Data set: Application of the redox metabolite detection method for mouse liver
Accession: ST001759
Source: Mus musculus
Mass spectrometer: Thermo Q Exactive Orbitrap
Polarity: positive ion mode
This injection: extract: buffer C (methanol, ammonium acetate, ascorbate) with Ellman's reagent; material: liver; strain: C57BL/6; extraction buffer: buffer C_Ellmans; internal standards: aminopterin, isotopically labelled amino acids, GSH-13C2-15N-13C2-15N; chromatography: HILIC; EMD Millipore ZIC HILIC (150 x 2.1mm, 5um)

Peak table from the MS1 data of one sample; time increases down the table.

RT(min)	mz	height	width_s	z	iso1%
20.09	306.858	2.9e5	11	-	-
20.09	184.920	2.6e5	12	-	-
20.09	372.830	1.9e5	9	-	-
20.09	428.796	1.1e5	9	-	-
20.09	350.848	6.2e4	9	-	-
20.09	218.896	5.0e4	14	-	-
20.09	534.760	4.7e4	8	-	-
20.09	308.856	4.6e4	8	-	-
20.09	196.938	4.1e4	11	-	-
20.09	434.830	4.0e4	11	-	-
20.09	346.850	2.9e4	6	-	-
20.09	340.832	2.7e4	17	-	-
20.11	388.803	1.6e5	9	-	-
20.11	494.768	1.0e5	9	-	-
20.11	510.742	9.1e4	9	-	-
20.11	268.863	6.1e4	11	-	-
20.11	550.735	5.4e4	8	-	-
20.11	616.706	3.8e4	8	-	-
20.11	594.721	3.3e4	6	-	-
20.11	240.886	3.3e4	9	-	-
20.11	300.841	2.9e4	11	-	-
20.11	472.786	2.8e4	8	-	-
20.11	198.001	2.8e4	23	-	-
20.11	406.805	2.8e4	8	-	-
20.14	322.832	2.4e5	11	-	-
20.14	444.770	8.6e4	9	-	-
20.14	450.804	3.8e4	9	-	-
20.14	74.098	3.7e4	26	-	-
20.14	488.761	3.7e4	8	-	-
20.14	202.892	3.1e4	14	-	-
20.14	390.801	3.0e4	9	-	-
20.16	200.894	2.2e5	15	-	-
20.16	366.822	6.1e4	9	-	-
20.16	324.830	5.0e4	9	-	-
20.16	234.870	3.8e4	17	-	-
20.16	238.891	3.4e4	20	-	-
20.16	628.734	3.4e4	6	-	-
20.16	446.768	3.2e4	6	-	-
20.16	406.776	2.9e4	9	-	-
20.16	528.778	2.7e4	11	-	-
20.19	404.777	1.2e5	12	-	-
20.19	284.837	8.4e4	14	-	-
20.19	526.716	7.1e4	8	-	-
20.19	466.778	4.3e4	11	-	-
20.19	528.714	3.3e4	6	-	-
20.19	504.734	3.1e4	11	-	-
20.21	338.806	2.3e5	12	-	-
20.21	382.796	9.3e4	14	-	-
20.21	460.744	8.0e4	12	-	-
20.21	542.690	6.2e4	12	-	-
20.21	544.753	4.0e4	12	-	-
20.21	212.912	3.8e4	17	-	-
20.21	680.600	3.1e4	6	-	-
20.21	462.741	3.0e4	11	-	-
20.24	476.718	6.2e4	17	-	-
20.24	482.752	5.5e4	18	-	-
20.24	422.750	4.0e4	11	-	-
20.24	478.716	3.7e4	17	-	-
20.24	620.662	3.0e4	14	-	-
20.24	438.752	2.9e4	8	-	-
20.24	682.662	2.7e4	17	-	-
20.24	766.646	2.7e4	9	-	-
20.24	125.107	2.6e4	45	-	-
20.26	420.751	1.3e5	17	-	-
20.26	340.804	5.4e4	14	-	-
20.26	180.159	3.1e4	29	-	-
20.26	441.261	3.0e4	38	-	-
20.26	582.707	2.9e4	17	-	-
20.29	573.220	3.2e4	39	-	-
20.29	720.619	3.1e4	15	-	-
20.29	535.265	2.7e4	12	-	-
20.32	258.110	3.7e4	20	-	-
20.32	173.092	3.6e4	9	-	-
20.32	316.815	3.1e4	18	-	-
20.32	782.617	3.0e4	17	-	-
20.32	696.574	3.0e4	20	-	-
20.32	644.707	2.7e4	15	-	-
20.34	560.661	2.8e4	26	-	-
20.42	492.692	5.5e4	44	-	-
20.42	600.680	3.4e4	39	-	-
20.49	176.867	3.8e4	20	-	-
20.49	776.544	2.7e4	29	-	-
20.52	234.840	1.0e5	35	-	-
20.52	176.883	3.3e4	14	-	-
20.54	176.872	7.6e4	29	-	-
20.54	578.698	6.0e4	29	-	-
20.54	654.609	3.4e4	30	-	-
20.54	606.668	2.8e4	35	-	-
20.57	316.785	2.4e5	38	-	-
20.57	376.787	2.2e5	33	-	-
20.57	414.744	1.8e5	33	-	-
20.57	372.752	1.1e5	35	-	-
20.57	514.700	1.0e5	30	1	29
20.57	138.919	8.7e4	38	-	-
20.57	454.697	6.5e4	29	-	-
20.57	494.690	4.7e4	36	-	-
20.57	508.666	4.5e4	30	-	-
20.57	544.668	3.0e4	32	-	-
20.57	688.645	2.9e4	26	-	-
20.57	676.587	2.9e4	21	-	-
